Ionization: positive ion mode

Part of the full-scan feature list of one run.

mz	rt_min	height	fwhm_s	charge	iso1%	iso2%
637.521	17.03	2.2e1	5	-	-	-
136.024	17.03	1.8e1	4	-	-	-
809.855	17.03	1.3e1	5	-	-	-
656.601	17.04	7.0e1	4	-	-	-
565.546	17.04	6.7e1	10	-	-	-
573.511	17.04	4.5e1	13	-	-	-
544.481	17.04	3.8e1	4	-	-	-
504.445	17.04	2.6e1	5	-	-	-
575.390	17.04	2.3e1	7	-	-	-
709.716	17.04	1.5e1	4	-	-	-
680.697	17.05	6.2e1	6	-	-	-
629.568	17.05	5.9e1	18	-	-	-
551.525	17.05	5.9e1	4	-	-	-
518.470	17.05	4.7e1	4	-	-	-
612.637	17.05	4.2e1	5	-	-	-
705.705	17.05	3.1e1	6	-	-	-
514.522	17.05	2.5e1	5	-	-	-
666.830	17.05	1.8e1	6	-	-	-
458.476	17.05	1.1e1	5	-	-	-
601.531	17.06	6.1e1	6	-	-	-
706.711	17.06	5.0e1	5	1	59	-
494.472	17.06	4.5e1	10	-	-	-
509.474	17.06	4.0e1	3	-	-	-
714.668	17.06	3.9e1	6	-	-	-
129.990	17.06	3.8e1	8	-	-	-
722.635	17.06	3.5e1	4	-	-	-
528.541	17.06	3.4e1	9	-	-	-
468.445	17.06	2.8e1	9	-	-	-
478.444	17.06	2.3e1	4	-	-	-
570.578	17.06	6.3e1	6	-	-	-
686.651	17.06	6.2e1	20	-	-	-
558.494	17.06	5.1e1	5	-	-	-
399.304	17.06	4.7e1	8	-	-	-
722.741	17.06	3.5e1	4	-	-	-
500.516	17.06	3.1e1	10	-	-	-
507.475	17.06	3.0e1	4	-	-	-
186.147	17.06	2.3e1	6	-	-	-
692.694	17.07	6.6e1	7	-	-	-
718.704	17.07	4.9e1	5	-	-	-
535.498	17.07	4.9e1	8	-	-	-
484.487	17.07	4.1e1	6	-	-	-
802.791	17.07	3.4e1	4	1	38	-
559.491	17.07	3.4e1	5	-	-	-
721.562	17.07	3.2e1	5	-	-	-
653.673	17.07	2.9e1	8	-	-	-
542.460	17.07	2.8e1	9	-	-	-
449.365	17.07	1.6e1	5	-	-	-
197.976	17.07	1.3e1	5	-	-	-
654.608	17.08	6.8e1	5	-	-	-
496.484	17.08	6.6e1	7	1	39	-
645.598	17.08	6.4e1	14	-	-	-
700.667	17.08	6.1e1	6	-	-	-
532.484	17.08	5.5e1	7	-	-	-
523.491	17.08	5.2e1	7	-	-	-
639.539	17.08	2.8e1	3	-	-	-
906.835	17.08	2.7e1	5	-	-	-
149.930	17.08	2.3e1	8	-	-	-
107.967	17.08	1.0e1	6	-	-	-
539.533	17.09	6.5e1	26	-	-	-
546.500	17.09	5.9e1	6	-	-	-
702.677	17.09	5.6e1	15	-	-	-
572.508	17.09	5.3e1	7	-	-	-
498.500	17.09	5.3e1	11	-	-	-
655.592	17.09	4.3e1	6	-	-	-
570.471	17.09	3.8e1	10	-	-	-
509.486	17.09	3.5e1	8	-	-	-
466.440	17.09	2.6e1	5	-	-	-
537.903	17.09	2.5e1	14	-	-	-
713.653	17.09	2.4e1	8	-	-	-
670.616	17.10	6.7e1	21	1	58	-
597.609	17.10	6.3e1	10	-	-	-
694.703	17.10	6.1e1	7	-	-	-
639.656	17.10	5.0e1	8	-	-	-
495.467	17.10	2.9e1	7	-	-	-
543.566	17.10	1.9e1	5	-	-	-
704.688	17.11	7.0e1	12	-	-	-
659.621	17.11	5.9e1	10	-	-	-
583.593	17.11	5.7e1	6	-	-	-
671.609	17.11	4.7e1	5	-	-	-
547.490	17.11	4.3e1	8	-	-	-
557.477	17.11	3.9e1	6	-	-	-
585.511	17.11	3.8e1	7	-	-	-
701.663	17.11	3.4e1	5	-	-	-
511.492	17.11	3.1e1	7	-	-	-
584.613	17.12	5.3e1	3	-	-	-
555.569	17.12	4.7e1	5	-	-	-
838.821	17.12	3.7e1	6	-	-	-
478.431	17.12	3.0e1	3	-	-	-
543.453	17.12	2.9e1	6	-	-	-
902.721	17.12	1.9e1	10	-	-	-
368.387	17.12	1.8e1	5	-	-	-
575.531	17.12	6.2e1	5	-	-	-
563.537	17.12	6.1e1	6	-	-	-
718.712	17.12	5.6e1	8	-	-	-
700.674	17.12	5.4e1	5	-	-	-
704.707	17.12	4.9e1	7	-	-	-
484.483	17.12	4.5e1	6	-	-	-
714.681	17.12	4.5e1	10	-	-	-
679.692	17.12	4.2e1	6	-	-	-
514.529	17.12	3.2e1	7	-	-	-
707.719	17.12	3.1e1	4	-	-	-
877.842	17.12	1.7e1	6	-	-	-
443.336	17.13	6.3e1	5	-	-	-
613.537	17.13	6.3e1	7	-	-	-
539.521	17.13	5.2e1	4	-	-	-
533.483	17.13	5.0e1	4	-	-	-
684.631	17.13	4.9e1	11	-	-	-
506.463	17.13	4.7e1	4	-	-	-
146.981	17.13	4.5e1	13	-	-	-
401.931	17.13	3.6e1	5	-	-	-
357.263	17.13	2.5e1	15	-	-	-
556.456	17.13	2.3e1	6	-	-	-
424.390	17.13	1.4e1	4	-	-	-
498.898	17.14	6.8e1	12	-	-	-
601.542	17.14	5.7e1	21	-	-	-
734.765	17.14	4.9e1	4	-	-	-
605.895	17.14	3.6e1	7	-	-	-
669.601	17.14	3.4e1	9	-	-	-
102.088	17.14	2.0e1	4	-	-	-
747.740	17.14	1.9e1	3	-	-	-
589.538	17.15	6.8e1	13	-	-	-
647.613	17.15	6.8e1	10	-	-	-
716.698	17.15	6.1e1	9	-	-	-
399.311	17.15	6.1e1	9	-	-	-
571.492	17.15	4.8e1	6	-	-	-
542.564	17.15	4.6e1	10	-	-	-
544.484	17.15	4.0e1	4	-	-	-
760.766	17.15	3.2e1	5	-	-	-
385.290	17.15	2.6e1	6	-	-	-
572.522	17.16	6.0e1	4	-	-	-
629.563	17.16	5.9e1	3	-	-	-
587.525	17.16	5.9e1	9	-	-	-
689.671	17.16	4.7e1	10	-	-	-
469.930	17.16	3.9e1	6	-	-	-
504.457	17.16	3.2e1	11	-	-	-
186.150	17.16	2.4e1	6	-	-	-
756.731	17.16	2.3e1	3	-	-	-
711.655	17.16	2.2e1	4	-	-	-
456.452	17.16	1.2e1	3	-	-	-
663.657	17.17	6.3e1	8	-	-	-
508.477	17.17	5.8e1	9	-	-	-
661.638	17.17	5.5e1	4	-	-	-
518.463	17.17	5.4e1	3	-	-	-
694.720	17.17	4.9e1	6	-	-	-
575.406	17.17	4.0e1	6	-	-	-
341.265	17.17	2.3e1	4	-	-	-
499.511	17.17	1.7e1	3	-	-	-
723.756	17.17	1.5e1	6	-	-	-
693.586	17.17	1.5e1	4	-	-	-
615.560	17.17	6.0e1	7	-	-	-
482.468	17.17	4.9e1	11	-	-	-
626.549	17.17	4.3e1	4	-	-	-
870.767	17.17	2.9e1	6	-	-	-
909.787	17.17	1.7e1	6	-	-	-
327.250	17.17	1.6e1	5	-	-	-
640.600	17.18	6.9e1	6	-	-	-
575.522	17.18	6.3e1	4	-	-	-
496.487	17.18	5.7e1	4	-	-	-
537.522	17.18	5.6e1	4	-	-	-
441.304	17.18	5.1e1	5	-	-	-
744.733	17.18	3.7e1	5	-	-	-
149.933	17.18	2.0e1	7	-	-	-
1042.810	17.18	1.9e1	4	-	-	-
520.480	17.19	6.8e1	15	-	-	-
736.548	17.19	6.3e1	4	1	59	-
549.513	17.19	6.2e1	32	-	-	-
645.599	17.19	5.8e1	5	-	-	-
684.641	17.19	5.6e1	15	-	-	-
561.510	17.19	5.3e1	4	-	-	-
731.492	17.19	4.3e1	5	-	-	-
699.644	17.19	3.9e1	8	-	-	-
521.483	17.19	3.8e1	3	-	-	-
707.495	17.19	3.6e1	3	-	-	-
537.912	17.19	2.9e1	8	-	-	-
464.427	17.19	2.0e1	3	-	-	-
217.101	17.19	1.6e1	5	-	-	-
777.525	17.20	6.9e1	3	1	59	-
700.660	17.20	6.4e1	5	-	-	-
629.571	17.20	5.5e1	4	-	-	-
747.528	17.20	5.3e1	4	-	-	-
612.632	17.20	5.1e1	6	-	-	-
1347.872	17.20	5.0e1	4	-	-	-
146.984	17.20	4.5e1	5	-	-	-
497.474	17.20	3.5e1	3	-	-	-
313.234	17.20	2.6e1	3	-	-	-
774.549	17.20	2.4e1	5	-	-	-
703.408	17.20	2.1e1	4	-	-	-
776.760	17.20	1.8e1	3	-	-	-
419.314	17.20	1.5e1	5	-	-	-
634.878	17.21	6.4e1	17	-	-	-
569.578	17.21	5.9e1	11	-	-	-
556.574	17.21	4.7e1	5	-	-	-
492.458	17.21	3.7e1	13	-	-	-
627.542	17.21	3.6e1	4	-	-	-
754.433	17.21	3.3e1	5	-	-	-
505.444	17.21	2.7e1	6	-	-	-
753.420	17.22	5.5e1	8	-	-	-
1083.767	17.22	5.0e1	4	1	69	-
517.439	17.22	3.5e1	8	-	-	-
655.583	17.22	3.5e1	4	-	-	-
762.778	17.22	2.2e1	3	-	-	-
559.501	17.23	4.0e1	10	-	-	-
478.429	17.23	3.6e1	4	-	-	-
528.549	17.23	3.4e1	5	-	-	-
584.497	17.23	3.2e1	6	-	-	-
186.147	17.23	2.1e1	3	-	-	-
462.397	17.23	1.7e1	4	-	-	-
702.858	17.23	7.0e1	13	-	-	-
586.531	17.23	6.1e1	16	-	-	-
698.640	17.23	4.9e1	6	-	-	-
802.779	17.23	4.5e1	10	-	-	-
484.479	17.23	4.4e1	4	-	-	-
533.471	17.23	4.3e1	5	-	-	-
605.884	17.23	3.1e1	4	-	-	-
470.459	17.23	2.7e1	3	-	-	-
735.726	17.23	2.4e1	4	-	-	-
642.596	17.24	6.9e1	3	-	-	-
702.687	17.24	6.9e1	9	-	-	-
617.578	17.24	6.7e1	5	-	-	-
587.522	17.24	5.7e1	15	-	-	-
693.684	17.24	4.8e1	3	-	-	-
744.723	17.24	3.9e1	8	-	-	-
746.733	17.24	3.0e1	4	-	-	-
731.714	17.24	2.9e1	8	-	-	-
400.311	17.24	2.4e1	7	-	-	-
796.760	17.24	2.1e1	6	-	-	-
684.627	17.25	5.8e1	7	-	-	-
611.626	17.25	5.7e1	14	-	-	-
714.687	17.25	4.7e1	6	-	-	-
802.787	17.25	4.4e1	5	-	-	-
726.680	17.25	3.1e1	3	-	-	-
714.673	17.26	4.8e1	8	-	-	-
355.278	17.26	4.1e1	3	-	-	-
304.969	17.26	1.7e1	4	-	-	-
583.597	17.27	5.6e1	5	-	-	-
770.852	17.27	5.2e1	6	-	-	-
468.446	17.27	3.7e1	6	-	-	-
519.464	17.27	3.5e1	11	-	-	-
945.829	17.27	2.2e1	5	-	-	-
525.510	17.28	5.0e1	5	-	-	-
506.463	17.28	4.8e1	2	-	-	-
556.584	17.28	4.6e1	5	-	-	-
612.534	17.28	4.4e1	5	-	-	-
326.879	17.28	2.8e1	4	-	-	-
486.502	17.28	2.6e1	5	-	-	-
457.347	17.28	2.0e1	5	-	-	-
706.697	17.28	6.8e1	6	-	-	-
698.655	17.28	6.6e1	6	-	-	-
641.576	17.28	5.4e1	16	-	-	-
558.500	17.28	4.9e1	7	-	-	-
626.552	17.28	4.4e1	5	-	-	-
718.723	17.28	4.2e1	5	-	-	-
401.932	17.28	3.4e1	7	-	-	-
468.455	17.28	2.8e1	4	-	-	-
698.217	17.28	2.3e1	4	-	-	-
563.527	17.29	7.0e1	16	-	-	-
673.636	17.29	5.7e1	21	-	-	-
716.696	17.29	5.3e1	7	-	-	-
530.464	17.29	4.3e1	4	-	-	-
456.450	17.29	2.1e1	7	-	-	-
720.725	17.30	5.0e1	7	-	-	-
498.495	17.30	4.9e1	17	-	-	-
728.688	17.30	4.4e1	4	-	-	-
809.845	17.30	3.4e1	7	-	-	-
543.461	17.30	3.2e1	5	-	-	-
385.296	17.30	3.1e1	5	-	-	-
480.456	17.30	3.0e1	3	-	-	-
974.815	17.30	2.8e1	8	-	-	-
725.656	17.30	2.6e1	7	-	-	-
186.150	17.30	2.3e1	6	-	-	-
427.313	17.30	2.3e1	5	-	-	-
479.444	17.30	2.1e1	4	-	-	-
447.912	17.30	2.0e1	3	-	-	-
643.584	17.31	7.0e1	22	-	-	-
546.494	17.31	6.7e1	10	-	-	-
600.550	17.31	6.5e1	5	-	-	-
469.922	17.31	5.3e1	11	-	-	-
541.548	17.31	5.2e1	20	-	-	-
575.403	17.31	4.5e1	6	-	-	-
742.719	17.31	3.3e1	6	-	-	-
530.843	17.31	2.7e1	9	-	-	-
699.215	17.31	1.7e1	3	-	-	-
532.479	17.32	6.8e1	19	-	-	-
514.526	17.32	4.4e1	9	-	-	-
504.451	17.32	3.7e1	7	-	-	-
605.900	17.32	3.3e1	7	-	-	-
186.145	17.32	2.4e1	8	-	-	-
149.935	17.32	2.0e1	9	-	-	-
472.486	17.32	1.9e1	4	-	-	-
702.849	17.33	6.7e1	6	-	-	-
484.485	17.33	4.3e1	7	-	-	-
401.940	17.33	3.8e1	11	-	-	-
488.366	17.33	3.7e1	5	-	-	-
527.525	17.33	3.6e1	4	-	-	-
765.541	17.33	2.8e1	4	-	-	-
500.520	17.33	2.5e1	11	-	-	-
408.355	17.33	1.8e1	6	-	-	-
691.675	17.34	4.9e1	5	-	-	-
683.618	17.34	3.7e1	15	-	-	-
556.472	17.34	2.5e1	5	-	-	-
907.790	17.34	1.2e1	3	-	-	-
671.619	17.34	5.6e1	8	-	-	-
573.497	17.34	4.9e1	6	-	-	-
627.556	17.34	4.9e1	6	-	-	-
730.711	17.34	4.8e1	3	-	-	-
511.496	17.34	4.4e1	7	-	-	-
468.445	17.34	2.9e1	6	-	-	-
1042.802	17.34	1.8e1	5	-	-	-
675.649	17.35	6.0e1	6	-	-	-
525.519	17.35	4.9e1	3	-	-	-
537.905	17.35	3.0e1	7	-	-	-
478.444	17.35	2.8e1	4	-	-	-
505.437	17.35	2.6e1	4	-	-	-
549.520	17.36	6.7e1	4	-	-	-
520.485	17.36	6.7e1	7	-	-	-
508.483	17.36	6.5e1	21	-	-	-
704.695	17.36	6.1e1	7	-	-	-
355.282	17.36	5.3e1	4	-	-	-
528.549	17.36	4.6e1	9	-	-	-
766.741	17.36	3.0e1	8	-	-	-
740.695	17.36	3.0e1	5	-	-	-
400.318	17.36	2.5e1	4	-	-	-
454.442	17.36	2.0e1	4	-	-	-
527.406	17.36	1.9e1	5	-	-	-
485.480	17.36	1.6e1	8	-	-	-
547.492	17.37	5.0e1	24	-	-	-
598.616	17.37	4.7e1	4	-	-	-
507.469	17.37	3.3e1	5	-	-	-
442.435	17.37	1.9e1	4	-	-	-
597.609	17.38	6.8e1	16	-	-	-
612.631	17.38	5.7e1	7	-	-	-
906.814	17.38	3.8e1	7	-	-	-
719.722	17.38	3.2e1	3	-	-	-
738.681	17.38	2.9e1	3	-	-	-
357.268	17.38	1.6e1	3	-	-	-
629.562	17.39	6.6e1	15	-	-	-
721.586	17.39	4.8e1	7	-	-	-
626.662	17.39	4.4e1	3	-	-	-
521.473	17.39	4.2e1	6	-	-	-
497.483	17.39	2.3e1	4	-	-	-
502.409	17.39	2.1e1	4	-	-	-
341.268	17.39	1.9e1	5	-	-	-
583.597	17.39	5.0e1	4	-	-	-
523.499	17.40	6.4e1	9	-	-	-
575.521	17.40	6.2e1	6	-	-	-
586.534	17.40	5.7e1	7	-	-	-
494.468	17.40	5.2e1	21	-	-	-
693.703	17.40	4.1e1	5	-	-	-
653.586	17.40	3.4e1	5	-	-	-
727.667	17.40	2.3e1	5	-	-	-
677.659	17.41	6.5e1	12	-	-	-
572.514	17.41	6.2e1	24	-	-	-
663.660	17.41	5.9e1	5	-	-	-
569.576	17.41	5.8e1	17	-	-	-
469.927	17.41	5.1e1	2	-	-	-
503.430	17.41	2.6e1	3	-	-	-
634.874	17.42	7.0e1	10	-	-	-
659.609	17.42	6.6e1	4	-	-	-
561.510	17.42	5.7e1	19	-	-	-
679.676	17.42	4.9e1	3	-	-	-
717.678	17.42	4.4e1	15	-	-	-
129.988	17.42	4.2e1	33	-	-	-
146.981	17.42	3.9e1	15	-	-	-
103.958	17.42	2.6e1	14	-	-	-
466.429	17.43	3.2e1	8	-	-	-
530.852	17.43	3.1e1	4	-	-	-
502.430	17.43	1.8e1	4	-	-	-
472.469	17.43	1.8e1	4	-	-	-
105.957	17.43	1.2e1	4	-	-	-
546.502	17.44	6.4e1	9	-	-	-
494.460	17.44	4.8e1	6	-	-	-
598.530	17.44	4.7e1	5	-	-	-
544.481	17.44	4.6e1	14	-	-	-
710.659	17.44	4.0e1	5	-	-	-
495.456	17.44	2.7e1	8	-	-	-
571.599	17.44	2.1e1	3	-	-	-
1006.766	17.44	2.1e1	6	-	-	-
754.729	17.44	1.9e1	5	-	-	-
731.626	17.44	1.7e1	3	-	-	-
613.541	17.45	5.3e1	5	-	-	-
691.686	17.45	5.0e1	8	-	-	-
401.932	17.45	4.2e1	7	-	-	-
681.719	17.45	3.2e1	6	-	-	-
136.019	17.45	2.0e1	7	-	-	-
197.975	17.45	1.8e1	5	-	-	-
496.480	17.45	6.9e1	12	-	-	-
583.594	17.45	6.2e1	4	-	-	-
687.663	17.45	4.6e1	4	-	-	-
597.489	17.45	2.5e1	6	-	-	-
487.365	17.46	4.9e1	17	-	-	-
732.739	17.46	4.7e1	3	-	-	-
341.257	17.46	2.2e1	6	-	-	-
465.414	17.46	1.4e1	4	-	-	-
525.518	17.47	5.0e1	4	-	-	-
701.675	17.47	3.8e1	7	-	-	-
504.451	17.47	3.7e1	13	-	-	-
171.148	17.47	1.8e1	6	-	-	-
407.328	17.47	1.5e1	5	-	-	-
611.615	17.48	6.8e1	7	-	-	-
744.739	17.48	4.2e1	4	-	-	-
